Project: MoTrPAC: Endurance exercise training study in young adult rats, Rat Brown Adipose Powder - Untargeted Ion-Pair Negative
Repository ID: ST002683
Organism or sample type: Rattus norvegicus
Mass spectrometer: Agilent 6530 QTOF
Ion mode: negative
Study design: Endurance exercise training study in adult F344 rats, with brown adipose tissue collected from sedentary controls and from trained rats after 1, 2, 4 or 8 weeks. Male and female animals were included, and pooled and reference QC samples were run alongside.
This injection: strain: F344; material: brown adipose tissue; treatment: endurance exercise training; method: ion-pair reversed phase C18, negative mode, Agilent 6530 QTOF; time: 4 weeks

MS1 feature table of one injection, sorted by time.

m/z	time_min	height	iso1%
791.088	8.56	6.9e3	31
300.107	8.56	5.7e3	-
815.029	8.56	4.2e3	-
1140.107	8.56	3.7e3	57
670.093	8.56	3.4e3	28
1162.091	8.56	2.9e3	-
499.990	8.56	2.5e3	-
453.016	8.56	2.4e3	-
794.060	8.58	9.4e3	-
504.045	8.58	8.6e3	-
461.997	8.58	5.7e3	26
450.041	8.58	5.7e3	22
813.074	8.58	4.6e3	-
1163.103	8.58	4.5e3	41
445.033	8.58	2.8e3	-
1182.119	8.58	2.6e3	-
1084.648	8.58	2.2e3	-
325.108	8.58	2.1e3	-
513.036	8.59	6.1e3	-
438.128	8.59	5.2e3	-
1169.122	8.59	4.2e3	55
1100.116	8.59	3.9e3	-
731.080	8.59	3.7e3	-
722.195	8.59	3.2e3	41
532.044	8.59	2.7e3	-
885.058	8.61	4.7e3	27
130.945	8.61	4.6e3	-
879.040	8.61	3.0e3	52
516.011	8.63	1.0e4	-
600.989	8.63	4.2e3	-
1011.312	8.63	3.4e3	44
816.045	8.63	3.2e3	36
656.176	8.63	2.8e3	-
530.960	8.63	2.6e3	-
970.034	8.63	2.3e3	36
594.972	8.64	2.8e3	27
394.090	8.64	2.6e3	-
132.924	8.66	2.6e3	-
217.003	8.69	7.0e3	-
161.914	8.69	4.2e3	-
685.966	8.71	3.3e3	-
301.981	8.73	2.3e3	-
59.015	8.76	3.2e3	-
124.984	8.76	2.7e3	-
219.978	8.78	4.4e3	-
222.952	8.78	2.8e3	-
299.006	8.84	3.0e3	-
381.009	8.84	3.0e3	-
983.995	8.84	2.9e3	-
390.135	8.84	2.7e3	25
243.900	8.84	2.2e3	-
141.017	8.86	3.6e3	-
143.992	8.91	3.3e3	-
280.159	8.91	2.9e3	-
225.927	8.96	4.4e3	-
981.017	9.03	3.6e3	43
733.938	9.03	3.6e3	-
670.959	9.03	3.1e3	-
983.821	9.03	2.4e3	-
280.110	9.04	2.8e3	-
305.015	9.04	2.5e3	-
676.972	9.04	2.4e3	35
710.945	9.08	1.0e4	43
666.947	9.08	6.5e3	28
979.844	9.08	5.2e3	28
844.209	9.08	3.6e3	-
656.992	9.09	3.0e3	-
730.973	9.09	2.1e3	-
661.011	9.11	7.1e3	-
1188.047	9.11	4.2e3	-
739.955	9.11	3.6e3	37
485.101	9.16	8.0e3	-
201.997	9.16	3.6e3	-
221.004	9.16	2.8e3	-
342.005	9.16	2.5e3	-
290.966	9.18	2.3e3	-
338.067	9.19	7.2e3	21
1033.214	9.19	5.7e3	33
350.037	9.21	5.6e3	-
232.011	9.21	2.7e3	-
354.062	9.21	2.6e3	-
629.135	9.23	9.3e3	34
768.127	9.23	4.8e3	-
979.160	9.23	3.0e3	-
519.041	9.23	2.9e3	-
198.918	9.23	2.7e3	-
981.625	9.23	2.3e3	64
1150.691	9.23	2.2e3	87
192.018	9.24	1.1e4	-
1065.664	9.24	8.6e3	18
1036.162	9.24	8.3e3	25
1092.119	9.24	8.1e3	30
403.054	9.24	7.2e3	17
536.068	9.24	7.1e3	25
311.977	9.24	6.4e3	-
854.126	9.24	6.1e3	53
1181.672	9.24	6.1e3	84
163.937	9.24	5.4e3	-
970.636	9.24	4.9e3	28
923.103	9.24	4.8e3	-
1076.655	9.24	4.8e3	-
309.954	9.24	4.5e3	-
1114.103	9.24	4.0e3	37
120.981	9.24	3.3e3	-
1058.146	9.24	3.1e3	34
564.063	9.24	3.1e3	-
971.141	9.24	2.7e3	-
1192.663	9.24	2.5e3	74
308.003	9.24	2.5e3	-
1073.151	9.24	2.3e3	-
730.075	9.24	2.2e3	-
1189.655	9.24	2.1e3	-
847.117	9.24	2.1e3	-
881.084	9.26	7.5e3	24
557.092	9.26	7.1e3	35
670.049	9.26	6.0e3	22
399.046	9.26	4.7e3	-
1087.144	9.26	3.3e3	-
945.081	9.26	2.2e3	-
676.063	9.28	9.1e3	24
523.013	9.28	5.8e3	-
903.068	9.28	4.6e3	-
181.947	9.28	3.8e3	-
865.312	9.28	2.9e3	28
506.042	9.28	2.5e3	-
459.013	9.28	2.3e3	-
1136.086	9.28	2.1e3	55
1120.117	9.29	5.4e3	32
528.023	9.29	4.5e3	-
909.080	9.29	4.5e3	21
295.006	9.29	4.4e3	-
1057.192	9.31	8.7e3	-
985.999	9.31	3.7e3	-
761.041	9.31	2.9e3	-
805.987	9.31	2.9e3	-
815.105	9.33	1.1e4	23
846.157	9.33	1.0e4	-
698.117	9.33	9.5e3	26
635.122	9.33	5.2e3	19
1048.123	9.33	4.7e3	-
1026.140	9.33	3.4e3	-
322.044	9.33	2.8e3	-
859.071	9.33	2.2e3	-
837.088	9.34	9.4e3	-
820.047	9.34	5.3e3	-
689.049	9.34	4.2e3	20
987.117	9.34	3.8e3	-
1009.098	9.34	2.9e3	-
622.069	9.36	9.3e3	20
1170.124	9.36	7.1e3	38
672.008	9.36	6.0e3	-
626.052	9.36	5.1e3	22
1192.106	9.36	3.6e3	46
1179.191	9.36	3.5e3	53
1153.084	9.38	7.5e3	32
817.109	9.38	2.6e3	37
1175.065	9.38	2.5e3	57
665.992	9.38	2.2e3	-
1050.126	9.38	2.1e3	44
133.015	9.39	6.0e3	-
289.018	9.39	3.4e3	-
861.075	9.41	4.8e3	41
644.029	9.41	3.9e3	31
650.031	9.41	3.0e3	27
1010.079	9.41	2.2e3	-
704.042	9.43	4.3e3	33
706.001	9.43	4.2e3	-
710.059	9.43	3.6e3	-
953.136	9.43	3.5e3	53
975.120	9.43	2.6e3	47
707.016	9.44	7.7e3	33
840.095	9.44	4.0e3	39
1142.118	9.44	3.4e3	39
726.031	9.44	2.7e3	35
1164.100	9.44	2.5e3	-
798.012	9.46	6.8e3	24
217.003	9.46	3.9e3	-
386.033	9.46	3.0e3	22
791.993	9.46	2.4e3	40
882.990	9.48	2.8e3	31
174.041	9.49	4.5e3	-
259.018	9.49	3.9e3	-
663.087	9.49	2.7e3	39
698.123	9.51	8.8e3	29
633.127	9.51	2.6e3	34
720.103	9.51	2.1e3	33
673.053	9.54	6.5e3	35
610.057	9.54	3.4e3	24
219.978	9.54	2.6e3	-
141.017	9.54	2.5e3	-
695.034	9.56	3.3e3	22
161.914	9.56	2.4e3	-
143.992	9.56	2.1e3	-
467.091	9.58	4.2e3	-
225.927	9.59	3.6e3	-
404.150	9.63	6.1e3	21
402.010	9.63	3.1e3	-
130.945	9.63	2.3e3	-
662.049	9.64	2.9e3	39
576.075	9.64	2.7e3	-
919.959	9.64	2.3e3	-
750.001	9.66	8.0e3	22
1183.081	9.66	6.1e3	30
659.008	9.66	6.0e3	27
834.979	9.66	4.7e3	25
791.080	9.66	4.0e3	26
687.050	9.66	3.4e3	41
1155.086	9.66	3.1e3	46
1177.066	9.66	3.0e3	39
656.032	9.66	3.0e3	-
382.101	9.66	2.8e3	-
905.128	9.66	2.7e3	52
927.110	9.66	2.2e3	41
657.990	9.66	2.1e3	-
788.068	9.67	1.0e4	25
810.049	9.67	4.7e3	34
743.985	9.67	2.7e3	-
832.035	9.67	2.6e3	29
193.171	9.67	2.1e3	-
1001.087	9.69	8.6e3	36
1023.069	9.69	6.6e3	34
135.030	9.69	2.4e3	-
1045.054	9.69	2.2e3	47
962.065	9.71	7.4e3	43
245.022	9.71	5.9e3	20
242.047	9.71	2.8e3	-
207.015	9.71	2.8e3	-
985.045	9.71	2.1e3	-
160.044	9.72	9.6e3	21
526.995	9.72	4.1e3	13
678.096	9.72	4.1e3	30
115.004	9.72	3.5e3	-
846.019	9.72	2.8e3	38
1006.030	9.72	2.2e3	-
463.999	9.72	2.2e3	-
594.933	9.72	2.1e3	-
868.000	9.72	2.1e3	-
487.973	9.74	6.6e3	15
806.997	9.74	4.0e3	-
509.955	9.74	3.5e3	-
424.978	9.74	3.4e3	-
828.977	9.74	2.3e3	-
369.277	9.76	3.1e3	35
504.077	9.76	2.7e3	-
184.986	9.76	2.6e3	-
827.046	9.77	9.4e3	42
457.016	9.77	7.7e3	-
442.065	9.77	7.0e3	17
59.015	9.77	6.6e3	-
1146.069	9.77	3.8e3	41
137.038	9.77	3.7e3	-
849.028	9.77	2.8e3	-
928.061	9.77	2.3e3	-
363.160	9.77	2.2e3	-
543.082	9.77	2.2e3	-
379.072	9.79	3.0e3	-
959.985	9.81	1.0e4	-
862.019	9.81	1.0e4	27
216.911	9.81	3.1e3	-
477.040	9.81	2.5e3	-
696.144	9.84	1.0e4	37
904.018	9.84	7.3e3	33
1001.985	9.84	5.4e3	-
1022.215	9.84	2.1e3	32
806.050	9.86	7.1e3	34
760.070	9.86	5.0e3	-
1011.179	9.86	2.8e3	43
800.034	9.86	2.4e3	-
925.999	9.86	2.2e3	-
768.102	9.87	2.9e3	-
540.054	9.89	9.7e3	18
1004.113	9.89	7.6e3	43
765.065	9.89	4.7e3	-
749.095	9.89	3.1e3	39
771.077	9.91	1.1e4	32
725.098	9.91	5.4e3	36
338.989	9.91	5.0e3	-
1026.095	9.91	4.3e3	38
1135.109	9.92	1.0e4	50
766.021	9.92	5.5e3	-
1089.130	9.92	4.8e3	45
523.990	9.92	4.1e3	26
1157.093	9.92	3.6e3	44
1129.094	9.92	3.4e3	52
856.055	9.92	2.7e3	37
532.981	9.94	9.7e3	13
657.058	9.94	7.9e3	25
1021.090	9.94	7.6e3	36
594.062	9.94	5.1e3	-
441.041	9.94	2.8e3	-
969.097	9.94	2.6e3	55
918.997	9.94	2.5e3	40
788.000	9.94	2.3e3	-
1151.075	9.94	2.1e3	38
897.013	9.96	7.0e3	29
1043.073	9.96	2.7e3	-
530.007	9.96	2.5e3	-
526.967	9.96	2.3e3	-
679.040	9.96	2.2e3	-
617.960	9.97	3.9e3	26
780.035	9.97	3.2e3	-
353.004	9.99	4.9e3	-
640.030	10.01	2.3e3	-
191.020	10.02	6.3e3	-
275.997	10.02	2.5e3	-
1089.184	10.06	2.2e3	31
389.078	10.06	2.1e3	-
706.121	10.07	3.6e3	23
493.107	10.11	9.8e3	27
803.838	10.11	3.8e3	33
246.017	10.11	2.4e3	-
720.143	10.11	2.1e3	-
141.017	10.12	2.2e3	-
443.124	10.14	2.3e3	-
143.991	10.16	2.4e3	-
399.100	10.19	5.0e3	-
338.990	10.19	2.5e3	-
664.118	10.21	4.4e3	-
964.230	10.21	3.7e3	38
326.193	10.22	4.4e3	-
467.182	10.22	3.3e3	20
124.984	10.27	4.5e3	-
422.088	10.31	4.0e3	-
225.927	10.34	4.3e3	-
443.252	10.34	2.3e3	47
395.882	10.36	2.3e3	-
345.134	10.39	5.9e3	-
289.068	10.41	2.5e3	-
303.084	10.42	6.0e3	-
285.073	10.42	3.0e3	-
325.065	10.42	2.9e3	-
280.159	10.42	2.4e3	-
971.201	10.44	3.2e3	52
521.984	10.44	3.1e3	28
493.107	10.51	3.0e3	30
741.810	10.51	2.4e3	-
486.877	10.52	4.9e3	-
656.832	10.52	3.1e3	-
462.066	10.52	2.8e3	-
401.899	10.54	3.9e3	-
764.005	10.54	2.2e3	-
600.067	10.56	6.3e3	31
798.235	10.56	6.0e3	42
896.092	10.56	4.8e3	35
571.853	10.56	4.6e3	-
130.944	10.56	4.1e3	-
509.140	10.56	3.9e3	-
883.213	10.56	3.8e3	-
685.044	10.56	3.5e3	-
512.115	10.56	3.4e3	28
1081.380	10.56	3.1e3	92
795.262	10.56	3.1e3	57
443.065	10.56	2.9e3	-
594.050	10.56	2.8e3	-
968.188	10.56	2.6e3	32
509.073	10.56	2.6e3	-
770.024	10.56	2.5e3	-
506.094	10.56	2.5e3	-
1003.052	10.56	2.5e3	-
877.193	10.56	2.4e3	-
918.075	10.56	2.2e3	-
1088.030	10.56	2.1e3	46
874.111	10.57	3.9e3	43
231.944	10.57	3.1e3	-
981.064	10.57	3.1e3	-
504.944	10.57	2.6e3	-
679.027	10.57	2.5e3	-
634.930	10.59	7.1e3	16
719.908	10.59	6.9e3	18
804.885	10.59	5.5e3	23
316.921	10.59	3.4e3	-
1078.930	10.59	2.9e3	31
697.924	10.59	2.6e3	-
974.840	10.59	2.6e3	-
1034.967	10.59	2.5e3	26
549.952	10.59	2.4e3	-
1056.947	10.59	2.4e3	-
713.893	10.59	2.1e3	-
889.862	10.61	4.2e3	-
411.148	10.61	2.9e3	-
443.126	10.62	9.8e3	22
877.923	10.62	5.9e3	-
792.946	10.64	9.3e3	18
1129.986	10.64	9.1e3	39
1151.969	10.64	6.3e3	36
1173.950	10.64	4.4e3	29
701.952	10.64	4.3e3	-
679.969	10.64	4.0e3	-
786.930	10.64	2.5e3	-
1086.022	10.66	8.4e3	36
878.077	10.66	4.5e3	33
782.135	10.66	4.5e3	-
698.985	10.66	2.1e3	-
1193.135	10.67	3.6e3	55
828.114	10.72	4.1e3	-
1035.173	10.72	3.6e3	-
904.104	10.72	2.8e3	39
884.075	10.72	2.4e3	-
495.101	10.74	9.0e3	32
882.117	10.74	2.6e3	-
